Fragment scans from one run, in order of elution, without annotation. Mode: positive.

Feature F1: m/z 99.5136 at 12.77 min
strong (>30%): 97.0104 88.0053
medium (5-30%): 98.0078 93.0627 93.0040 89.0021 88.1155 83.0951 81.0621 79.9975 79.0013

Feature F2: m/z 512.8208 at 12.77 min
strong (>30%): 510.5922 510.5623 509.5851 489.8124
medium (5-30%): 511.3026 511.2473 511.2110 507.8214 487.8040 351.1774 339.1738 318.7932 283.1111 253.1095 215.7922 209.0769 197.0808 165.0926

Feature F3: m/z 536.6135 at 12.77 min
strong (>30%): 536.6123 489.8044
medium (5-30%): 507.8140 490.8101 487.8153 471.8105 453.7805 426.7901 415.8105 408.7879 381.8021 363.7893 336.8033 318.8004 284.3289 282.2809 274.7997 215.7905

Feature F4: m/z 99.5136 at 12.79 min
strong (>30%): 97.0112 88.0051
medium (5-30%): 98.0075 89.0031 88.9391 80.9407 80.0002 78.9987
weak (<5%): 93.0574

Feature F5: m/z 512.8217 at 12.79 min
strong (>30%): 510.5930 509.5875 471.7946
medium (5-30%): 511.2896 511.1797 510.5520 510.4152 510.3699 510.2623 489.8310 489.7888 426.7993 267.1217 239.0922 236.8828 200.1715 123.0487 121.0670

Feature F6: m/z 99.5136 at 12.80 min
strong (>30%): 98.0086 97.0113 89.0042 88.0067 79.0009
medium (5-30%): 97.0711 93.0581 83.9991 79.9969

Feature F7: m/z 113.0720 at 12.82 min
strong (>30%): 113.0712 107.0130 98.0092 83.0624
medium (5-30%): 111.0168 110.0188 109.0157 108.0124 101.0109 100.0061 99.0048 97.0100 89.9995 89.0046 84.9971 79.9989
weak (<5%): 78.9970 75.9270

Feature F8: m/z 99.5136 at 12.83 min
strong (>30%): 98.0080 97.0114 88.0043
medium (5-30%): 97.0444 89.0019 83.9996 82.0633 80.9393 79.0203 79.0001
weak (<5%): 88.0703

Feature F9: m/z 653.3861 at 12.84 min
strong (>30%): 653.3871
medium (5-30%): 198.1876 133.0874 119.0855
weak (<5%): 651.3489 650.5715 650.2704 610.1554 385.1582 313.1453 271.3097 227.1337 227.0625 173.1369 171.0153 162.0999 155.0024 123.0777

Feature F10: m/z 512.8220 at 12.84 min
strong (>30%): 511.2576 510.5876 509.5902 489.8091 471.8026 381.7977
medium (5-30%): 511.1857 317.2180 269.1365 253.1057 251.1307 237.1118 221.1954 210.0832 171.0186 113.0576 101.0616 97.0671

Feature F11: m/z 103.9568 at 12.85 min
strong (>30%): 97.0088

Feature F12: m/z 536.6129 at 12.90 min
strong (>30%): 536.6145 489.8053
medium (5-30%): 507.8131 490.8054 487.8074 471.7938 426.7991 415.8103 381.8008 379.7922 363.7994 336.8027 318.7901 282.2845 274.8017 262.8602 201.8676 123.0444

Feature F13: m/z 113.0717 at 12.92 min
strong (>30%): 113.0708 110.0171 107.0131 98.0078
medium (5-30%): 109.0204 108.0126 102.0108 101.0135 99.0052 91.0025 90.0033 89.0019 88.0059 83.0623 79.9965
weak (<5%): 100.0101 98.1105 84.9942

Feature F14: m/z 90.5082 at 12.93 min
strong (>30%): 88.0058
medium (5-30%): 90.5088 89.0029 88.5064

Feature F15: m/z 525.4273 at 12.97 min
strong (>30%): 525.4295 507.4165
medium (5-30%): 523.6042 523.2883 522.6002 522.3116 509.4010 508.4175 439.3197 271.1278 267.1233
weak (<5%): 423.3118 311.1625 255.1316 223.0966 171.0106 123.1193 123.0446

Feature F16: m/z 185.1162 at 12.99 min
strong (>30%): 185.1160
medium (5-30%): 161.9699 144.9634 143.9585 132.9668 118.9718 117.9809 116.9713 115.9652 114.9584
weak (<5%): 177.9692 171.9625 165.9585 163.9728 152.9864 128.9607 119.9793 102.9594

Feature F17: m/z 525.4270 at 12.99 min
strong (>30%): 525.4259 507.4168
medium (5-30%): 523.6020 523.3264 522.5949 522.3058 510.4128 510.3980 509.4061 508.4197 271.1283 255.1349 137.0103
weak (<5%): 511.3978 440.3211 439.3100 331.1683 193.0818

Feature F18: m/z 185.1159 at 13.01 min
strong (>30%): 185.1169 161.9708
medium (5-30%): 181.9737 180.9790 179.9856 163.9871 163.9662 144.9614 143.9590 134.9617 134.9400 132.9675 126.9686 117.9609 116.9727 116.9531 115.9652 114.9575

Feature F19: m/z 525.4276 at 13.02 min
strong (>30%): 525.4268 508.4184 507.4164
medium (5-30%): 522.6002 510.4126 509.3986 439.3130 271.1252
weak (<5%): 523.5901 522.3124 281.1457 272.1323 268.2971 215.1789 198.0656 186.0281 137.0115 121.0120

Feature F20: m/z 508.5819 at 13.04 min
strong (>30%): 508.5837
medium (5-30%): 506.3760 505.3333 330.0389 284.3377 172.8582
weak (<5%): 506.7932 506.5642 420.1734 393.3128 346.7973 331.2192 256.3036 216.8789 141.0907 137.0521 125.1371 123.0793

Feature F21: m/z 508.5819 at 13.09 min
strong (>30%): 508.5820
medium (5-30%): 506.4720 506.2882 505.5895 491.8821 447.1414 337.1930 311.0376 302.9826 169.0168 99.0396 90.9792
weak (<5%): 263.2008 253.9499 200.1287 195.0964 187.0302 137.1322

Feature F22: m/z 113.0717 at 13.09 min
strong (>30%): 113.0713 107.0130 99.0084 98.0090 89.0029
medium (5-30%): 110.0172 108.0114 101.0127 91.0033 90.0020 83.0587 82.0001 80.9971 79.9980
weak (<5%): 106.0141 100.9572 100.0061 93.9534

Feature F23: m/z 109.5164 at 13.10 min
strong (>30%): 106.0163 97.0107 88.0054
medium (5-30%): 98.9504 98.0137 96.0129 89.0039 80.9416 79.0000
weak (<5%): 107.0175 106.0957 100.9514 84.9464

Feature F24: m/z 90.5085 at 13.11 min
strong (>30%): 89.0032 88.0051
medium (5-30%): 79.0012
weak (<5%): 86.9418

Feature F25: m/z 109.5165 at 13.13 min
strong (>30%): 106.0160 97.0110 88.0056
medium (5-30%): 100.0158 98.0141 96.0106 89.0025 87.0069 84.0004 80.9403 79.0010
weak (<5%): 107.0250 101.0125 86.0057 78.0047

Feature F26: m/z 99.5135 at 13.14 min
strong (>30%): 98.0090 97.0107 88.0060
medium (5-30%): 89.0045 79.0014
weak (<5%): 97.1161 96.9827 88.1232 83.9961 79.9970

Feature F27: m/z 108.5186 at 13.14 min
strong (>30%): 98.0156 97.0126 96.0119 88.0059
medium (5-30%): 100.0152 97.9936 89.0098 88.9420 82.9314 80.9419 78.0020 74.9987

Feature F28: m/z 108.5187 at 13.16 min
strong (>30%): 98.0146 88.0051
medium (5-30%): 106.0156 103.0795 97.0095 86.0065 84.0037 83.9557 80.9405 76.9494

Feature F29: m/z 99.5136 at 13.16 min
strong (>30%): 97.0109 88.0054
medium (5-30%): 98.0089 89.0030 79.9988 78.9998
weak (<5%): 84.9452

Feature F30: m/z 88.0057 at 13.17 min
strong (>30%): 88.0065 84.0066 79.0010 74.9989

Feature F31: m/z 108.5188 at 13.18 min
strong (>30%): 106.0172 98.0147
medium (5-30%): 98.9513 97.0115 88.0055 86.0069 80.9408 79.0018
weak (<5%): 105.0261 104.0358 99.9515 99.0104 96.0098 95.0156 87.0622 87.0063 78.0001 76.9452

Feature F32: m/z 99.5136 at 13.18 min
strong (>30%): 98.0077 97.0109 88.0056
medium (5-30%): 89.0032 79.9973 78.9998
weak (<5%): 94.0010 83.9983

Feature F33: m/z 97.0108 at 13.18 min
strong (>30%): 97.0098
medium (5-30%): 93.0027 89.0025 88.0030 87.0023 84.9466
weak (<5%): 83.9797

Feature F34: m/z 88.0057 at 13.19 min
strong (>30%): 88.0066 79.9978 79.0017

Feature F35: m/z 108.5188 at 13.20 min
strong (>30%): 98.0141
medium (5-30%): 107.0185 106.0178 98.9536 97.0112 96.0110 94.0157 88.0051 87.0070 80.9382 79.0001 78.0040
weak (<5%): 95.0341 95.0136 89.0101 86.0069 84.9962 84.0445

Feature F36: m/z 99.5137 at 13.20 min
strong (>30%): 98.0092 97.0108 88.0060
medium (5-30%): 89.0037 79.9978 79.0005
weak (<5%): 97.0882 87.0051 84.9518 83.9983 76.9323

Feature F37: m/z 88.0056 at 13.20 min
strong (>30%): 88.0076 86.0058 85.0075 76.9341

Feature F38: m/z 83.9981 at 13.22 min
strong (>30%): 79.0016 75.9361

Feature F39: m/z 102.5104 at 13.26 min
strong (>30%): 97.0283 88.0245 79.0198
medium (5-30%): 101.0047 100.0077 99.0070 98.0060 97.0845 92.9492 91.0032 90.0007 89.0047 84.9403 81.9976
weak (<5%): 93.1217 87.9660 87.9182 75.9252

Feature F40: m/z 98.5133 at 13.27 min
strong (>30%): 97.0108 96.0109 88.0053 87.0056
medium (5-30%): 95.0129 79.0000 78.0007
weak (<5%): 96.0526 94.0004 90.0025 89.9634 87.9815 86.0052 83.9980 82.9984

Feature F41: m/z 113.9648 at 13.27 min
strong (>30%): 113.9646 100.0074 92.0012 91.0022 90.9492
medium (5-30%): 111.0153 109.0128 108.0110 103.0098 102.0117 101.0071 100.9450 99.0069 90.0020 81.9978
weak (<5%): 108.9588 98.0077 83.0609

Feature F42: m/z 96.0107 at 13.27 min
strong (>30%): 96.0105 93.0006
medium (5-30%): 94.0027 92.0033 87.0050 86.0091 85.0078 83.9941 74.9885
weak (<5%): 88.9939 84.9286

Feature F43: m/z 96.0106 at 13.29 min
strong (>30%): 93.0010 87.0059
medium (5-30%): 96.0109 94.0132 88.0080 85.0071 83.9941 77.9995 76.0043
weak (<5%): 88.9534 87.0365

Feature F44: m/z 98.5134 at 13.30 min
strong (>30%): 97.0109 96.0104 87.0053
medium (5-30%): 88.0053 78.0002
weak (<5%): 86.0078 82.9979 79.0007

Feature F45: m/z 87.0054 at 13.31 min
strong (>30%): 87.0055
medium (5-30%): 84.0052 82.9296 79.0020 77.9995
weak (<5%): 85.0068 81.0006

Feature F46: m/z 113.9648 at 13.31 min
strong (>30%): 113.9650 91.0027
medium (5-30%): 103.0107 102.0107 101.0070 100.9438 100.0085 99.0066 92.0010 90.9484
weak (<5%): 111.0177 108.9612 108.0114 104.9515 93.0043 90.0017 82.9948 80.9968

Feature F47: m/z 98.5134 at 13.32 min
strong (>30%): 96.0109 87.0056
medium (5-30%): 97.0108 88.0057 86.0080 78.0002
weak (<5%): 95.0129 89.0024 82.9971 79.0000

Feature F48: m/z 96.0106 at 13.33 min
strong (>30%): 96.0107 94.0137 93.0006 87.0070 86.0088
medium (5-30%): 92.0028 89.9962 88.0242 85.0089 84.0120 83.9944 82.9998 81.9993 80.9960 78.0007 77.0055
weak (<5%): 88.0520

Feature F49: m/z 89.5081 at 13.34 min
strong (>30%): 87.0053
medium (5-30%): 82.9981 78.0001
weak (<5%): 88.0050 86.0084

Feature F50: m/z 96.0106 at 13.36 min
strong (>30%): 96.0117 93.0009 87.0056
medium (5-30%): 94.0145 93.9986 92.0002 86.0086 85.0076 83.9953 82.9969 81.0054 78.0001 76.0030

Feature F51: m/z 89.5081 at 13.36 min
strong (>30%): 87.0055
medium (5-30%): 78.0000
weak (<5%): 88.0054 86.0079 82.9979

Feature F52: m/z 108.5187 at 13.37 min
strong (>30%): 96.0108 87.0056
medium (5-30%): 105.0139 98.0152 95.0125 86.0075 82.9980 77.9999
weak (<5%): 104.0194 99.9486 99.0146 90.9488 77.0031

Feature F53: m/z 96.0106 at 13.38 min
strong (>30%): 96.0102 87.0059
medium (5-30%): 94.0151 93.0198 93.0013 91.0431 86.0060 83.9943 77.9995

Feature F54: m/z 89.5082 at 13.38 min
strong (>30%): 87.0054
medium (5-30%): 86.0080 78.0005
weak (<5%): 88.0059 82.9977

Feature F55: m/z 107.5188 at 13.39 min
strong (>30%): 96.0103 95.0129 87.0050 86.0077
medium (5-30%): 105.0345 105.0140 104.0175 97.9580 93.0225 91.0084 88.9585 88.0068 83.9972 82.9835 78.0010 77.0004 75.0120 75.0001

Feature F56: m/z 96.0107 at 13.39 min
strong (>30%): 96.0118 94.0150 93.0002 87.0065 86.0070 85.0084 77.9994
medium (5-30%): 88.9927 88.0059 86.0231 84.0143 77.0014

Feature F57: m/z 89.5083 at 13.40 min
strong (>30%): 87.0055
medium (5-30%): 88.0063 78.0003
weak (<5%): 86.0079 82.9979

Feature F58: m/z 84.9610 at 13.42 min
strong (>30%): 84.9611
medium (5-30%): 84.0814 84.0166 83.9981

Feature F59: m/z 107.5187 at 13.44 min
strong (>30%): 95.0148 93.0203 87.0064 86.0090 84.0154
medium (5-30%): 106.0152 105.0385 105.0158 97.9560 97.0123 96.0102 88.9334 85.0073 77.9989 77.0053 76.0088 75.0281
weak (<5%): 77.0404

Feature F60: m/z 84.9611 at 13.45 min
strong (>30%): 84.9615
medium (5-30%): 77.0019 75.0109

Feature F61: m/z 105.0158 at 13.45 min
strong (>30%): 99.0258 90.0207
medium (5-30%): 101.0894 101.0241 98.0080 97.0080 92.0189 92.0027 90.1138 90.0896 89.9331 86.9400 84.9437 81.0145 75.9531

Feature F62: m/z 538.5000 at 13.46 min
strong (>30%): 507.4983 498.4900 442.7888
medium (5-30%): 516.5093 490.8458 483.8155 480.8937 463.8389 403.7708 391.8552 372.8145 370.8250 318.7809 302.2739 249.9852 224.8542 218.2702 123.0162

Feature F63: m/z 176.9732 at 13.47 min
strong (>30%): 167.0253 149.0122 131.0026 84.9608
medium (5-30%): 162.9988 162.9753 158.9622 153.9440 135.9292 133.9331 132.0063 128.9537 126.0136 125.9644 115.9808 86.9783 83.0512 82.9816

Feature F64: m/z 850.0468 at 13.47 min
strong (>30%): 809.0061 807.9909
medium (5-30%): 850.0460 838.9182 700.4930 678.6026 675.9728 615.7935 582.2670 568.6686 568.4766 543.9492 377.1521 352.7009 250.9148 233.0153 153.9884 132.9256

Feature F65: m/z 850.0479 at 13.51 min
strong (>30%): 807.9999
medium (5-30%): 850.0391 809.0049 762.5419 693.1390 675.9803 623.0051 455.0716 431.9424 359.9445 322.9368 299.9311 294.9004 266.9170 248.9152 175.9874 153.9871 146.0931

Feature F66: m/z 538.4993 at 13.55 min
strong (>30%): 507.4999 498.4904
medium (5-30%): 507.2521 490.1438 470.8278 462.9888 461.9666 431.7757 359.9281 326.7372 322.3069 318.8793 296.2982 293.7814 250.9400 248.8958 166.0891 150.9677

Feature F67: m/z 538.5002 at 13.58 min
strong (>30%): 507.5003 498.4901 442.4830
medium (5-30%): 519.0054 516.5063 497.8101 491.9951 489.8223 460.4908 453.9597 449.7994 437.7727 432.9923 408.8347 404.4936 367.8640 307.8695 203.0953

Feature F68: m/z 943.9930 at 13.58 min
strong (>30%): 943.9897 685.8998 487.0648
medium (5-30%): 906.7459 859.7665 851.3871 842.9091 823.5490 813.5626 791.2826 773.6685 738.1501 513.1913 497.1270 284.9165 206.9254 168.1080 154.9333

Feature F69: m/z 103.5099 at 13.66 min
strong (>30%): 97.0290 89.0229 88.0239 79.0199
medium (5-30%): 101.0038 100.0336 99.0231 97.9692 91.0261 90.0237 84.9482 81.0150 80.0161 78.0008

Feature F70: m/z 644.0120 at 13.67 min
strong (>30%): 644.0063
medium (5-30%): 617.5085 580.4767 576.9265 576.2949 572.3606 563.8523 544.0942 502.6907 501.3419 487.2238 308.9289 304.8315 301.3672 268.0939 209.0571 197.9707 175.0921

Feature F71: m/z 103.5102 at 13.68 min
strong (>30%): 97.0295 90.0207 88.0243 79.0197
medium (5-30%): 101.0024 100.0089 99.0269 98.0321 97.0096 93.0205 93.0027 92.0391 89.9696 89.0252 84.0175 81.9965 81.0171 77.0175

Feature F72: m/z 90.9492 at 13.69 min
strong (>30%): 88.0244 87.0050 77.9997
medium (5-30%): 90.9473 89.0028 88.0071 83.9986 80.0013 79.0192 77.0143
weak (<5%): 89.1186 82.9405 79.0032

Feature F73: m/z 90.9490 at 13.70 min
strong (>30%): 88.0252 88.0058 87.0056
medium (5-30%): 90.9506 89.0039 86.0187 79.0210 79.0011 78.0009 77.0149
weak (<5%): 88.9343

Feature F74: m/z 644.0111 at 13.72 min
strong (>30%): 644.0089
medium (5-30%): 637.6362 603.3289 588.6021 550.6774 542.6968 535.6129 533.1469 525.2473 508.1067 463.7878 420.7263 363.3713 315.1544 242.7982 210.9707 112.9623 108.0534

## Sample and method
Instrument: maXis 4G
Run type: blank
Title: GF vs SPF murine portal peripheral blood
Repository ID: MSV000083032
